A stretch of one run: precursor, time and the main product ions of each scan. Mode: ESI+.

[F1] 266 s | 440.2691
#m/z | Relative intensity
83.008 | 14
98.952 | 12
110.037 | 10
112.979 | 9
124.968 | 16
136.043 | 10
137.105 | 13
139.077 | 13
159.092 | 10
169.106 | 11
184.050 | 100
185.054 | 13
197.073 | 12
211.079 | 9
212.984 | 13
215.983 | 9
217.019 | 10
219.928 | 11
225.077 | 8
234.114 | 11
239.218 | 9
252.134 | 14
269.055 | 9
272.109 | 9
294.103 | 10
339.204 | 8
355.158 | 9
367.035 | 9

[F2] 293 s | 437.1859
#m/z | Relative intensity
99.021 | 6
107.051 | 9
119.067 | 5
120.059 | 8
134.976 | 5
149.041 | 5
175.081 | 5
182.055 | 5
182.090 | 6
184.041 | 7
197.785 | 5
199.124 | 7
203.102 | 6
217.045 | 5
227.025 | 5
259.084 | 6
266.124 | 5
266.273 | 6
267.189 | 6
268.924 | 5
287.124 | 5
294.204 | 5
303.105 | 36
303.171 | 6
309.302 | 5
327.221 | 5
380.328 | 8
437.185 | 100

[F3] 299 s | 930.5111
#m/z | Relative intensity
104.073 | 5
146.952 | 4
457.225 | 20
457.292 | 5
516.300 | 100
517.304 | 25
518.312 | 5

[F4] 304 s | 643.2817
#m/z | Relative intensity
104.074 | 14
110.045 | 13
123.047 | 12
133.072 | 12
147.087 | 21
171.095 | 20
200.124 | 11
203.156 | 12
207.977 | 12
283.001 | 100
283.999 | 18
286.968 | 11
319.969 | 11
343.321 | 13
361.259 | 35
362.260 | 29
363.271 | 21
406.225 | 12
437.186 | 31
438.189 | 20
461.193 | 17
463.212 | 15
495.166 | 14
501.197 | 12
553.213 | 11
582.205 | 13
641.251 | 13
643.284 | 17

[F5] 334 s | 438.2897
#m/z | Relative intensity
84.046 | 9
88.006 | 5
89.020 | 8
97.064 | 6
98.059 | 8
119.117 | 5
124.053 | 8
154.983 | 15
155.011 | 6
155.983 | 8
172.920 | 7
198.037 | 6
199.110 | 8
228.913 | 5
266.212 | 7
266.266 | 100
267.271 | 22
275.884 | 6
284.279 | 19
285.278 | 6
290.740 | 8
297.285 | 5
339.234 | 8
353.193 | 6
364.252 | 12
365.247 | 5
420.276 | 6
429.192 | 6

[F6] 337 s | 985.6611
#m/z | Relative intensity
86.060 | 8
104.075 | 9
184.049 | 13
299.150 | 7
397.197 | 7
402.344 | 6
464.311 | 15
471.266 | 6
474.317 | 9
480.327 | 8
504.340 | 20
508.364 | 8
510.354 | 6
522.351 | 100
523.351 | 34
524.356 | 16
525.375 | 6
530.355 | 12
532.313 | 9
544.335 | 9
570.342 | 10
663.348 | 6
666.469 | 7
703.579 | 8
725.546 | 8
728.512 | 9
754.101 | 7
922.003 | 8

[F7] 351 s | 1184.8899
#m/z | Relative intensity
184.050 | 53
482.317 | 5
546.349 | 4
625.563 | 4
657.228 | 5
702.561 | 9
703.573 | 100
704.573 | 40
705.579 | 13
706.535 | 13
707.544 | 9
708.543 | 5
725.562 | 10
726.550 | 5
754.537 | 6
764.690 | 5
784.498 | 4

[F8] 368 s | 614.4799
#m/z | Relative intensity
68.944 | 11
72.926 | 9
88.971 | 9
89.022 | 46
105.077 | 10
108.008 | 9
131.038 | 24
133.055 | 100
138.033 | 11
166.036 | 8
177.088 | 42
178.089 | 12
179.095 | 9
183.195 | 8
198.981 | 8
223.133 | 10
227.178 | 8
255.215 | 9
287.234 | 10
327.187 | 15
371.219 | 12
382.330 | 9
398.223 | 9
415.244 | 37
416.247 | 34
553.350 | 11
557.384 | 9
614.477 | 13

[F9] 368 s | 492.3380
#m/z | Relative intensity
97.069 | 19
107.051 | 19
112.082 | 16
121.070 | 25
154.982 | 53
158.990 | 15
165.004 | 31
184.047 | 18
189.029 | 15
202.061 | 15
226.229 | 18
228.989 | 19
242.273 | 16
243.273 | 16
264.260 | 15
269.995 | 15
276.188 | 15
284.107 | 16
298.290 | 15
320.318 | 100
320.382 | 16
321.236 | 16
321.324 | 58
338.328 | 69
341.291 | 15
418.331 | 15
434.243 | 18
475.363 | 15

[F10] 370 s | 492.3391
#m/z | Relative intensity
109.067 | 17
123.988 | 17
139.042 | 21
140.033 | 18
153.147 | 16
154.982 | 30
184.039 | 15
184.056 | 18
199.037 | 15
230.061 | 19
247.227 | 15
268.172 | 16
270.266 | 16
271.310 | 15
310.177 | 20
320.322 | 100
320.371 | 18
321.317 | 23
338.331 | 21
340.139 | 15
361.370 | 19
363.167 | 18
417.189 | 15
418.301 | 17
418.367 | 15
474.469 | 19
489.500 | 15
490.349 | 17

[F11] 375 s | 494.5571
#m/z | Relative intensity
140.037 | 4
159.044 | 4
162.950 | 4
184.044 | 8
209.113 | 4
243.275 | 4
247.229 | 3
268.285 | 3
270.223 | 4
270.299 | 7
271.310 | 5
308.313 | 4
310.288 | 4
320.320 | 4
337.043 | 4
348.775 | 5
410.865 | 4
413.317 | 6
413.448 | 4
414.322 | 4
416.182 | 4
441.113 | 4
467.045 | 4
471.221 | 3
474.356 | 4
490.942 | 4
492.538 | 4
494.557 | 100

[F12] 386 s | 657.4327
#m/z | Relative intensity
77.931 | 8
117.054 | 8
149.032 | 10
163.086 | 12
197.783 | 8
209.813 | 8
259.155 | 21
267.106 | 100
268.114 | 22
323.170 | 57
324.173 | 24
331.124 | 9
349.195 | 20
350.211 | 10
377.117 | 10
380.245 | 9
387.181 | 19
409.292 | 9
415.164 | 48
433.155 | 17
433.172 | 18
434.181 | 12
471.229 | 15
489.243 | 20
527.298 | 17
528.291 | 10
639.316 | 11
655.481 | 11

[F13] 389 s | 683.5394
#m/z | Relative intensity
129.025 | 5
160.810 | 5
184.050 | 6
228.900 | 5
230.118 | 5
253.056 | 5
269.084 | 7
353.254 | 100
353.302 | 8
354.259 | 20
355.257 | 6
383.136 | 5
439.198 | 8
440.189 | 7
495.255 | 23
496.260 | 25
501.389 | 5
551.324 | 28
552.325 | 15
607.383 | 33
608.396 | 14
625.379 | 5
663.450 | 19
664.457 | 9
665.450 | 6
669.343 | 7
680.414 | 7
681.507 | 6

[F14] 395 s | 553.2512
#m/z | Relative intensity
85.002 | 12
109.067 | 11
119.049 | 14
125.969 | 11
126.922 | 11
141.077 | 12
145.855 | 12
177.092 | 11
181.070 | 12
184.050 | 19
228.015 | 13
264.260 | 17
265.117 | 11
270.292 | 11
299.322 | 12
335.342 | 12
357.056 | 13
379.366 | 12
387.894 | 12
400.230 | 13
414.202 | 11
419.169 | 20
422.395 | 12
467.351 | 13
471.358 | 13
550.624 | 60
551.620 | 30
553.250 | 100

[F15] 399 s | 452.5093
#m/z | Relative intensity
107.016 | 6
121.852 | 6
123.016 | 5
124.971 | 5
125.100 | 5
135.080 | 6
144.057 | 6
147.917 | 5
148.998 | 11
184.046 | 7
187.014 | 11
191.151 | 5
200.178 | 6
203.162 | 5
219.192 | 6
256.243 | 5
256.277 | 6
275.257 | 7
279.090 | 5
280.077 | 5
298.321 | 7
310.285 | 6
322.231 | 5
327.056 | 6
370.149 | 5
416.941 | 7
434.273 | 6
452.512 | 100

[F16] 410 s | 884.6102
#m/z | Relative intensity
104.892 | 4
105.079 | 4
161.093 | 4
184.049 | 22
308.077 | 4
312.131 | 4
325.244 | 4
337.088 | 4
337.117 | 4
339.280 | 4
358.102 | 4
374.148 | 6
375.146 | 6
392.162 | 7
393.170 | 5
429.297 | 4
442.172 | 4
449.233 | 5
449.438 | 4
522.589 | 6
523.303 | 5
603.537 | 5
824.602 | 5
870.996 | 4
881.618 | 6
882.642 | 5
882.719 | 6
884.611 | 100

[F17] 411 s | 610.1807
#m/z | Relative intensity
149.021 | 25
160.084 | 15
167.029 | 33
169.029 | 16
222.062 | 21
223.062 | 20
225.023 | 30
239.076 | 100
240.074 | 22
253.209 | 16
281.038 | 26
282.304 | 16
284.994 | 57
285.990 | 49
298.064 | 20
299.045 | 77
300.047 | 32
344.965 | 18
355.057 | 93
356.060 | 50
357.051 | 40
366.156 | 16
375.070 | 16
415.026 | 18
417.024 | 16
418.990 | 32
419.989 | 26
607.438 | 26

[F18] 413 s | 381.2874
#m/z | Relative intensity
81.041 | 23
99.009 | 30
108.847 | 28
109.068 | 100
117.039 | 27
130.125 | 25
137.100 | 26
145.017 | 23
186.188 | 22
189.094 | 25
189.125 | 29
242.266 | 26
252.759 | 30
270.300 | 24
288.139 | 18
292.063 | 30
294.160 | 25
307.159 | 27
318.165 | 23
320.136 | 27
321.225 | 20
323.170 | 23
324.315 | 23
337.153 | 27
352.166 | 18
366.200 | 17
366.303 | 37
381.285 | 23

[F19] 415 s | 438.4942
#m/z | Relative intensity
105.032 | 3
120.048 | 3
125.071 | 3
153.022 | 2
154.979 | 3
185.113 | 2
186.193 | 3
186.209 | 4
194.098 | 3
214.235 | 11
215.230 | 3
223.109 | 3
225.070 | 3
242.261 | 3
266.270 | 4
267.115 | 3
269.074 | 2
270.299 | 2
284.281 | 3
296.302 | 2
339.270 | 3
350.281 | 3
368.338 | 3
371.125 | 2
422.387 | 2
434.475 | 2
436.684 | 3
438.495 | 100

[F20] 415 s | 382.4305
#m/z | Relative intensity
108.103 | 8
109.069 | 9
116.043 | 7
130.129 | 5
131.129 | 4
133.056 | 5
147.823 | 4
149.100 | 9
155.941 | 9
186.194 | 5
242.265 | 7
251.036 | 5
251.074 | 7
254.117 | 9
258.107 | 6
258.145 | 6
270.292 | 5
273.104 | 5
318.946 | 6
324.310 | 11
345.154 | 5
346.023 | 3
361.238 | 6
372.294 | 6
374.753 | 3
377.347 | 4
378.971 | 4
382.427 | 100

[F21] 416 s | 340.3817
#m/z | Relative intensity
87.018 | 7
93.939 | 7
134.042 | 5
141.910 | 5
145.049 | 8
156.005 | 8
158.043 | 8
160.059 | 5
184.049 | 9
184.087 | 5
195.069 | 11
198.082 | 6
203.103 | 8
215.183 | 7
228.126 | 8
229.133 | 6
236.966 | 5
276.214 | 9
281.109 | 7
285.140 | 8
295.167 | 7
296.312 | 5
297.143 | 4
312.844 | 10
331.309 | 8
338.173 | 6
338.325 | 22
340.380 | 100

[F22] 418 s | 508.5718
#m/z | Relative intensity
84.988 | 3
111.099 | 3
144.057 | 3
144.079 | 3
158.128 | 2
252.252 | 3
255.215 | 3
256.282 | 3
270.253 | 3
270.297 | 9
277.160 | 3
281.299 | 3
282.268 | 3
284.279 | 13
284.313 | 3
306.366 | 3
392.981 | 3
397.712 | 3
421.447 | 3
433.246 | 3
464.502 | 4
476.329 | 3
490.521 | 3
492.566 | 3
498.265 | 3
506.504 | 5
506.559 | 4
508.572 | 100

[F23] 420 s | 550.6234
#m/z | Relative intensity
136.048 | 7
208.052 | 8
223.184 | 7
243.192 | 7
264.247 | 7
266.264 | 7
283.244 | 7
284.283 | 9
338.341 | 6
359.005 | 8
374.376 | 8
378.399 | 8
387.166 | 8
405.309 | 6
420.228 | 8
454.009 | 7
454.323 | 7
464.502 | 7
471.348 | 7
494.551 | 7
509.277 | 7
509.529 | 9
534.546 | 7
537.094 | 8
545.703 | 7
547.562 | 7
548.620 | 9
550.622 | 100

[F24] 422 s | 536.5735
#m/z | Relative intensity
133.054 | 7
184.045 | 8
243.183 | 8
251.201 | 8
252.247 | 9
264.153 | 8
264.253 | 17
270.296 | 10
281.280 | 9
282.263 | 47
282.309 | 7
283.183 | 8
283.273 | 14
284.279 | 7
284.949 | 7
299.293 | 14
336.723 | 8
382.331 | 7
405.169 | 8
416.926 | 8
458.923 | 7
468.164 | 8
493.557 | 11
533.259 | 8
534.430 | 8
534.552 | 8
534.597 | 9
536.578 | 100

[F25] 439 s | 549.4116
#m/z | Relative intensity
87.005 | 39
111.013 | 34
117.060 | 37
133.056 | 41
134.971 | 36
165.061 | 32
166.066 | 36
177.088 | 100
188.083 | 37
200.150 | 36
217.086 | 33
221.119 | 67
250.234 | 57
256.283 | 32
264.255 | 35
264.289 | 32
267.242 | 32
270.319 | 36
271.300 | 39
289.156 | 38
289.234 | 33
310.181 | 35
463.269 | 35
485.296 | 34
515.465 | 44
533.518 | 46
534.537 | 37
535.439 | 42

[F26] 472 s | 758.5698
#m/z | Relative intensity
58.081 | 9
103.024 | 10
110.039 | 9
134.970 | 12
136.052 | 10
136.085 | 8
167.018 | 10
168.039 | 11
176.146 | 8
184.050 | 100
185.054 | 8
202.067 | 9
204.081 | 8
216.118 | 10
219.972 | 10
229.073 | 9
252.124 | 8
255.101 | 10
268.156 | 13
314.259 | 10
331.179 | 10
365.292 | 10
392.177 | 9
426.014 | 9
559.318 | 8
577.804 | 8
609.798 | 8
645.301 | 9

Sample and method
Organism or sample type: Homo sapiens
Instrument: maXis
Run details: method: C18 reversed-phase, positive ESI, maXis qTOF; material: sputum
Data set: Cross Sectional CF Sputum Samples
